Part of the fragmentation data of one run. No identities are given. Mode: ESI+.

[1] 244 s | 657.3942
336.019;107,486.014;102,599.180;126,611.960;122,621.135;173,622.089;217,639.097;999,639.349;96,640.074;334,640.204;118

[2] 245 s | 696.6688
311.891;306,321.803;377,412.992;420,485.178;327,591.679;351,597.023;417,661.022;318,677.231;592,679.350;999,680.396;584

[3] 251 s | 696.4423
359.880;285,398.917;246,417.896;403,418.871;380,436.872;538,637.076;539,659.098;350,677.054;693,678.077;999,679.115;442

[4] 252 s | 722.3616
511.847;114,576.334;153,577.312;197,671.866;81,702.972;85,704.077;300,704.387;999,705.024;263,705.345;379,706.129;211

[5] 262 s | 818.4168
437.011;273,648.038;302,649.193;471,666.142;353,684.204;999,724.187;339,742.300;519,743.302;271,799.053;306,800.297;771

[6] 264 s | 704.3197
453.928;63,512.743;84,528.921;999,529.986;260,530.965;935,532.011;264,533.076;56,667.989;77,675.038;84,684.137;86

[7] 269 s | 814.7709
415.913;105,416.922;149,433.910;197,434.899;103,778.281;999,779.264;401,780.228;146,796.260;443,797.322;191,798.246;86

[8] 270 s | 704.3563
528.925;999,530.074;309,530.904;920,531.973;332,558.290;173,667.168;227,668.226;194,685.014;372,686.273;199,687.208;153

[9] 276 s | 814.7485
404.987;687,416.948;291,432.951;368,433.899;344,664.182;304,722.205;640,738.252;439,740.244;999,796.239;711,797.237;379

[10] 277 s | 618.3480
323.008;390,357.825;327,452.929;413,480.950;999,483.976;400,487.999;385,489.006;248,520.803;284,559.162;370,600.196;268

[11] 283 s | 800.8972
403.003;108,417.020;110,419.015;828,420.020;187,586.204;609,602.205;791,603.194;362,604.186;999,781.297;116,783.253;126

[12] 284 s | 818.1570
417.862;350,418.965;999,419.964;974,434.899;330,436.890;559,740.234;533,798.146;583,799.260;861,800.266;665,801.213;598

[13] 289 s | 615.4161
418.985;325,539.052;409,540.044;129,556.069;999,557.088;441,572.103;151,579.044;126,596.091;167,597.143;395,598.116;210

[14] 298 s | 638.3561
521.865;51,539.940;113,557.953;164,558.975;109,601.950;157,602.978;130,619.042;100,619.984;999,620.991;278,621.967;97

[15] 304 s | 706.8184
367.137;22,380.093;30,398.146;338,399.190;94,440.026;16,530.148;13,560.279;999,561.250;440,562.289;69,563.190;30

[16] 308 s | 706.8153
366.184;15,380.194;55,381.135;20,398.171;388,399.162;96,440.057;13,560.284;999,561.289;429,562.289;66,688.109;11

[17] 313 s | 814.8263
416.917;395,417.879;281,433.898;999,434.869;849,435.889;274,672.146;275,795.057;294,796.261;862,797.268;472,798.283;410

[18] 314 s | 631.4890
488.925;117,529.017;999,530.006;238,531.075;122,572.920;105,595.049;92,613.107;421,613.817;78,614.077;140,615.093;138

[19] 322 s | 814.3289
416.955;471,418.982;649,432.931;353,433.899;286,615.138;280,778.289;469,794.336;855,795.268;886,796.262;999,797.268;411

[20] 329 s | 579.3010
444.900;53,470.912;95,472.937;64,486.900;95,514.938;73,516.981;75,532.926;999,533.916;291,534.913;51,560.932;102

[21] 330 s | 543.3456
278.966;74,324.845;999,325.824;204,326.912;43,496.839;77,498.886;195,499.878;69,514.941;82,524.887;69,525.898;79

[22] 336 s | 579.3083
470.896;333,471.898;95,478.001;111,486.922;91,489.078;113,516.914;214,532.939;999,533.959;348,542.460;73,560.960;203

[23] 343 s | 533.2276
284.877;444,452.898;399,453.906;138,470.919;357,486.908;148,488.916;291,496.914;867,497.902;235,514.908;999,515.901;263

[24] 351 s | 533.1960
284.855;759,452.905;391,470.848;403,471.887;321,486.923;297,488.970;409,496.878;999,513.951;328,514.842;965,515.103;419

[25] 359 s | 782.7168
399.939;135,400.967;124,418.936;190,540.056;103,746.285;823,747.230;542,748.250;196,764.299;999,765.238;581,766.023;102

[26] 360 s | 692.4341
399.902;172,418.926;211,467.826;376,468.837;149,638.088;203,655.081;136,656.049;298,673.101;393,674.075;999,675.054;384

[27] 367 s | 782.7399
542.929;172,544.921;158,745.022;184,746.270;400,747.199;180,763.090;999,764.202;893,765.027;234,765.306;211,766.249;150

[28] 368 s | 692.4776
328.997;589,346.111;276,361.773;289,419.216;529,503.053;284,673.129;584,674.065;658,674.216;485,675.163;999,676.336;273

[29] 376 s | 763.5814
324.777;493,398.867;347,416.997;311,541.871;461,544.820;365,545.892;565,744.200;517,745.191;999,746.258;799,747.230;498

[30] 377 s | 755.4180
357.022;297,358.063;253,674.163;629,675.191;496,676.107;377,711.902;225,736.280;999,737.137;777,738.110;640,739.227;431

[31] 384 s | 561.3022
340.874;434,496.967;390,497.960;139,500.925;296,514.959;938,515.933;286,524.949;999,525.905;368,542.942;951,543.918;270

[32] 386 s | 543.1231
468.872;115,496.923;125,498.928;71,500.927;116,506.888;137,514.973;84,522.908;128,524.924;999,525.911;301,526.879;55

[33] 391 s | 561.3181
340.842;412,496.948;304,497.902;137,500.923;344,514.941;999,515.936;301,524.946;799,525.941;326,542.920;888,543.927;200

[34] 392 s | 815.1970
278.852;144,324.872;999,325.862;103,450.999;157,779.270;81,795.299;98,796.103;140,796.337;81,797.068;292,798.063;125

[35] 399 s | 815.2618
324.861;323,434.969;282,594.974;293,778.322;441,779.315;555,795.100;373,795.342;524,796.254;999,797.010;383,797.281;566

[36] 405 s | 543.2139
174.929;260,202.881;340,244.898;966,245.901;129,296.858;298,298.854;999,468.885;87,514.915;468,524.927;425,525.899;94

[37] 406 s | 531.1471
216.976;130,258.935;999,259.940;99,272.848;317,444.857;174,445.881;67,484.936;123,486.912;76,512.905;304,513.908;100

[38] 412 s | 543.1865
174.960;127,202.892;215,244.920;590,296.882;150,298.888;512,496.870;146,514.905;238,522.912;999,523.940;298,524.908;477

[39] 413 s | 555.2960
436.857;152,440.889;80,450.897;143,468.893;174,482.934;147,510.935;116,511.976;85,512.907;75,526.947;999,527.930;369

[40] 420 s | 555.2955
436.825;120,450.851;100,468.917;133,482.907;138,510.899;105,511.987;65,512.911;68,526.915;999,527.924;303,528.918;58

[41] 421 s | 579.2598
218.908;439,258.902;453,496.904;839,498.895;430,514.908;553,516.982;250,524.928;442,542.898;999,543.903;252,560.955;847

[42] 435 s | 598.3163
344.782;205,345.785;107,377.417;82,554.891;999,555.846;836,556.889;392,567.898;148,568.946;700,569.956;307,579.980;122

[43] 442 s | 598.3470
344.811;175,554.932;999,555.926;754,556.933;334,567.994;190,568.914;278,569.936;226,570.944;133,580.922;144,596.049;327

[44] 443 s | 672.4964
381.943;193,383.911;468,465.826;952,534.012;119,636.071;999,637.067;477,653.179;138,654.130;307,655.102;237,656.112;501

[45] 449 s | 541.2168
496.931;139,497.922;45,498.921;11,522.900;999,523.894;396,524.894;87

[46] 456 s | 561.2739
480.933;341,481.925;119,496.941;537,497.918;131,498.933;449,499.942;139,514.959;209,524.921;327,542.936;999,543.968;342

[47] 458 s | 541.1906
484.912;150,496.934;100,497.883;79,498.878;517,499.902;141,512.901;440,513.945;137,522.898;999,523.886;324,524.911;88

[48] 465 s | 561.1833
470.928;121,480.925;233,481.899;140,496.910;437,498.899;458,514.899;193,524.946;344,542.941;999,543.915;283,544.936;117

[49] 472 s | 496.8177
150.830;29,258.928;41,280.835;67,294.978;129,396.839;29,397.914;65,414.943;299,415.996;999,417.079;195,482.825;23

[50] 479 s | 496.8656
250.991;392,280.897;441,364.960;402,370.834;489,415.943;999,433.991;348,459.088;436,477.114;386,478.992;423,479.906;644

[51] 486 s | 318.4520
247.199;15,252.152;23,264.023;13,265.121;93,266.045;15,270.170;42,282.150;536,283.219;112,300.146;999,301.131;204

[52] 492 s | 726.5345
259.092;22,264.152;19,276.153;36,277.106;18,294.169;659,295.107;95,312.111;999,312.674;25,313.192;109,706.979;14

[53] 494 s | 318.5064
135.112;21,145.022;22,264.195;21,265.133;67,270.108;44,282.110;628,282.983;73,283.157;24,300.111;999,301.140;244

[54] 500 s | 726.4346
282.105;272,294.145;729,300.173;213,312.088;798,343.023;277,366.068;574,434.860;285,707.209;999,708.163;285,709.148;410

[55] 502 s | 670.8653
343.067;119,384.732;119,445.977;114,464.878;222,625.210;173,651.085;436,652.082;631,653.155;999,654.178;630,660.117;108

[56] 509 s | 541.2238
484.925;292,485.910;81,497.879;79,498.889;999,499.861;297,500.844;79,512.931;877,513.882;273,522.862;66,525.889;110

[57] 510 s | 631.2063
343.010;131,567.002;352,567.976;132,593.032;174,595.138;210,597.018;174,611.033;999,612.038;547,613.105;877,614.118;238

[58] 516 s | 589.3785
242.903;28,244.875;21,282.895;29,542.967;29,556.988;167,557.983;51,561.026;37,571.001;999,571.976;293,572.972;65

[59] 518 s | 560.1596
171.091;27,496.854;27,508.997;31,516.887;28,523.988;130,524.988;45,541.034;37,541.986;999,543.003;413,543.996;67

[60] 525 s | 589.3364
375.048;68,437.111;66,556.966;189,557.978;65,569.979;174,570.984;999,571.300;210,571.994;290,572.356;76,572.991;120

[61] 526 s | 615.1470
318.173;53,533.035;57,537.035;59,555.036;111,579.101;196,580.141;66,595.131;214,596.114;113,597.086;999,598.122;409

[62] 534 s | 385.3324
176.933;999,177.977;120,230.874;16,325.049;146,325.219;19,325.896;30,327.053;39,364.931;15,367.039;499,368.115;64

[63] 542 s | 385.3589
177.019;394,192.928;256,301.928;429,325.046;999,340.990;336,353.085;514,367.032;779,368.028;474,369.022;137,370.053;364

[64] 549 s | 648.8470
581.117;253,597.095;212,599.175;293,611.129;276,613.100;266,615.174;320,629.145;999,630.171;390,631.144;981,632.152;486

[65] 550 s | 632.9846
569.139;134,573.096;304,574.153;94,595.207;94,597.135;353,599.145;108,613.110;999,614.125;475,615.127;761,616.117;254

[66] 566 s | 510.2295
375.131;106,376.100;47,377.131;999,378.177;229,379.094;19,489.085;17,489.953;16,491.070;15,493.032;40,494.213;31

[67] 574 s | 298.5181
141.040;799,187.083;207,233.085;999,260.958;224,263.115;472,265.959;619,278.114;206,279.054;741

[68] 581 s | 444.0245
173.928;78,189.084;79,271.048;67,344.995;60,385.010;68,424.101;150,425.137;174,425.914;999,426.843;125,427.032;167

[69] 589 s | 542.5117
191.001;96,206.954;93,249.027;246,267.007;144,375.111;999,376.088;330,391.150;111,392.077;90,498.818;158,522.929;97

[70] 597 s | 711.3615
365.027;186,366.071;72,367.036;999,368.044;261,369.018;21,629.206;14

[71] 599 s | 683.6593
270.984;93,287.027;147,330.970;184,419.007;379,435.006;126,463.061;93,557.151;465,597.229;999,598.216;280,666.627;211

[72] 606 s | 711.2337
365.025;69,367.023;999,368.032;201,420.979;11,459.034;107,460.044;20,627.215;21,628.242;11,691.203;16,692.316;12

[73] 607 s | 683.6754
286.975;145,331.051;221,418.954;223,463.079;201,557.095;332,597.270;676,602.104;149,666.633;999,667.287;264,667.639;226

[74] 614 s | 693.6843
305.112;101,342.991;75,349.901;141,351.048;999,525.105;92,525.991;93,674.432;76,675.235;121,675.539;96,676.407;84

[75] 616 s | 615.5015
306.178;267,392.897;386,420.055;310,452.822;861,463.976;277,532.984;601,596.210;477,597.081;999,598.311;351,598.890;456

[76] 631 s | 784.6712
400.972;307,402.953;495,499.829;564,527.178;341,701.158;481,742.066;456,765.134;885,766.313;689,767.445;311,782.550;999

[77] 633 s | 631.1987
202.996;230,378.853;311,408.890;234,410.878;528,581.197;383,597.134;203,599.111;310,611.157;365,613.135;999,614.195;291

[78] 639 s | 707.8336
361.007;42,525.153;999,526.193;305,527.185;69,625.199;65,626.187;40,663.108;33,688.200;97,689.149;40,690.397;45

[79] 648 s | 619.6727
231.046;29,328.950;25,349.013;26,364.143;23,417.011;48,437.005;999,438.032;267,599.078;69,600.110;39,601.133;57

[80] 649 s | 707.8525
343.059;578,365.114;485,383.060;518,501.020;512,525.055;999,526.166;600,565.289;502,689.276;751,690.236;831,691.138;683

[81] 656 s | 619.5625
203.030;281,330.960;377,396.817;215,436.983;999,438.951;232,582.249;219,591.428;191,600.019;765,600.211;421,601.175;340

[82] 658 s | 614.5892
314.965;109,415.044;975,441.215;164,565.156;211,583.111;999,595.215;186,596.401;135,596.900;127,597.253;952,598.268;203

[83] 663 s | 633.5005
203.055;203,324.977;124,327.049;217,345.038;361,565.109;200,583.154;216,597.136;418,598.163;177,615.199;999,616.190;274

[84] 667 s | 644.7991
436.153;46,441.912;52,454.165;999,455.164;319,481.017;57,610.382;44,625.163;64,626.371;61,627.220;148,628.175;56

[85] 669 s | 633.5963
327.040;468,380.836;346,473.175;392,567.085;619,585.075;603,597.187;749,599.069;353,615.077;999,615.987;361,617.146;462

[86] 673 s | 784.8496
261.992;999,522.239;628,589.001;602,721.221;573,725.162;582,749.533;596,765.232;639,766.182;625,767.317;831,782.468;659

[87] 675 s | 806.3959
383.974;493,384.996;180,545.175;366,591.204;999,592.251;355,645.246;772,646.210;178,786.481;309,787.138;123,787.531;182

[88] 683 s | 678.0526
328.978;569,330.012;179,459.044;257,461.007;212,462.868;202,481.111;999,482.071;337,579.164;380,597.167;518,660.377;219

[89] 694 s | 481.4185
226.889;34,238.997;143,240.048;25,283.025;129,284.018;33,355.029;999,356.021;197,434.251;32,434.976;35,464.252;27

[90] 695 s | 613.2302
461.038;96,530.795;79,531.180;436,531.760;87,532.076;936,533.114;219,579.205;78,596.367;99,596.674;89,597.199;999

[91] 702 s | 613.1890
333.973;708,378.922;236,415.026;356,531.046;300,532.088;999,567.321;395,581.070;553,593.295;376,595.142;376,596.444;516

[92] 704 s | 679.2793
523.265;391,525.237;636,526.263;269,537.343;167,598.180;421,659.337;263,660.112;142,660.439;250,661.236;148,677.469;999

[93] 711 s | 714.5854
414.984;107,559.215;92,640.336;419,641.335;261,694.635;216,695.346;313,695.839;179,696.396;999,697.394;571,698.504;94

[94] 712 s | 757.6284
501.310;254,674.947;217,675.296;999,676.239;546,725.543;366,737.410;264,738.542;266,740.593;348,752.404;266,753.425;267

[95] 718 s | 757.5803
501.228;679,673.293;336,711.498;350,727.388;373,737.421;361,738.341;999,738.623;490,739.634;410,740.497;831,755.557;525

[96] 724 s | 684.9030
282.143;36,630.598;24,631.553;19,648.555;109,648.758;17,649.596;54,666.660;999,667.613;491,668.631;92,683.383;22

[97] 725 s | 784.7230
501.277;720,527.214;999,529.168;970,599.422;387,600.497;399,765.285;639,767.278;406,767.574;530,779.519;770,782.467;576

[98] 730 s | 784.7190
501.257;734,502.077;275,503.176;355,527.247;498,701.234;495,764.399;254,765.450;551,766.344;312,767.419;251,782.556;999

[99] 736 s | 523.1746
240.965;264,315.026;912,316.023;999,440.736;219,441.057;264,441.526;268,441.998;321,502.324;274,503.338;189,506.686;187

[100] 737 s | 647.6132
564.148;306,565.110;365,566.200;228,569.267;180,613.361;139,628.398;999,629.391;518,629.927;146,630.430;938,631.371;140

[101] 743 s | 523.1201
240.115;527,297.181;999,314.983;629,316.054;601,441.149;804,441.904;664,480.957;580,492.179;481,503.213;658,505.115;518

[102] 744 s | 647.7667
374.991;217,523.149;213,527.302;259,564.117;315,565.133;504,567.051;158,628.242;259,628.592;174,629.403;359,630.401;999

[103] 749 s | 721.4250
359.048;67,369.057;82,397.083;637,398.147;100,463.132;160,583.308;102,701.446;133,702.375;99,703.417;97,719.486;999

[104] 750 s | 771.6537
487.177;187,489.207;688,490.184;208,513.254;406,515.234;999,516.216;348,597.373;236,599.396;509,687.287;183,752.436;222

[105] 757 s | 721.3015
397.089;999,398.060;219,463.116;572,464.088;97,577.398;90,701.384;252,702.455;151,703.293;186,705.455;92,719.485;491

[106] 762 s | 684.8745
282.176;43,630.607;47,631.492;28,648.603;122,649.642;38,664.659;20,665.405;18,666.649;999,667.587;540,668.617;147

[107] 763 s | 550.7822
282.098;123,294.158;999,295.149;248,300.153;105,477.122;274,479.063;106,480.072;96,504.230;97,532.147;79,532.429;227

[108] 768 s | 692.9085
310.080;473,311.047;134,513.279;291,552.366;999,553.338;428,554.348;135,567.338;902,568.363;373,674.538;662,675.572;350

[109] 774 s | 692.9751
310.115;216,513.274;225,551.391;280,552.361;999,553.315;326,567.354;783,568.383;247,673.433;154,674.535;500,675.532;300

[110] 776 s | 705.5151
447.109;955,448.137;446,475.147;459,531.263;529,573.329;494,685.443;999,686.337;691,687.373;638,688.591;728,703.463;900

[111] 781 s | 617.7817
312.086;888,499.324;533,534.285;508,534.773;530,573.324;898,581.397;630,598.310;993,599.232;768,600.442;999,601.351;618

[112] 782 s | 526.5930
270.161;999,271.164;155,272.203;18,282.142;85,283.108;33,300.155;211,301.183;31,507.223;23,508.392;75,509.326;27

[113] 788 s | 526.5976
270.141;999,271.083;94,282.149;47,283.201;59,300.091;156,301.145;101,485.065;35,507.207;41,508.247;40,509.420;78

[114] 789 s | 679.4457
399.022;104,505.222;108,509.246;390,595.257;999,596.236;327,597.226;739,598.195;261,659.415;135,661.301;213,677.383;115

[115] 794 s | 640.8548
255.150;121,283.130;999,284.088;206,311.037;161,385.370;120,453.125;135,557.023;176,595.446;124,621.412;136,624.343;350

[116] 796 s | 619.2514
300.121;160,301.168;147,337.222;149,360.088;263,361.138;439,362.227;150,538.302;272,599.402;171,617.341;999,617.549;188

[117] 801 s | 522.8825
268.152;28,270.201;609,271.196;202,296.113;38,298.200;999,299.184;120,405.205;11,451.148;23,504.100;13,507.361;13

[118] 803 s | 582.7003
242.959;38,298.161;981,299.083;149,300.258;56,311.146;999,312.160;202,326.138;47,538.345;46,565.274;40,566.385;79

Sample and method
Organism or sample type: Fungi
Acquired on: amaZon X
Preparation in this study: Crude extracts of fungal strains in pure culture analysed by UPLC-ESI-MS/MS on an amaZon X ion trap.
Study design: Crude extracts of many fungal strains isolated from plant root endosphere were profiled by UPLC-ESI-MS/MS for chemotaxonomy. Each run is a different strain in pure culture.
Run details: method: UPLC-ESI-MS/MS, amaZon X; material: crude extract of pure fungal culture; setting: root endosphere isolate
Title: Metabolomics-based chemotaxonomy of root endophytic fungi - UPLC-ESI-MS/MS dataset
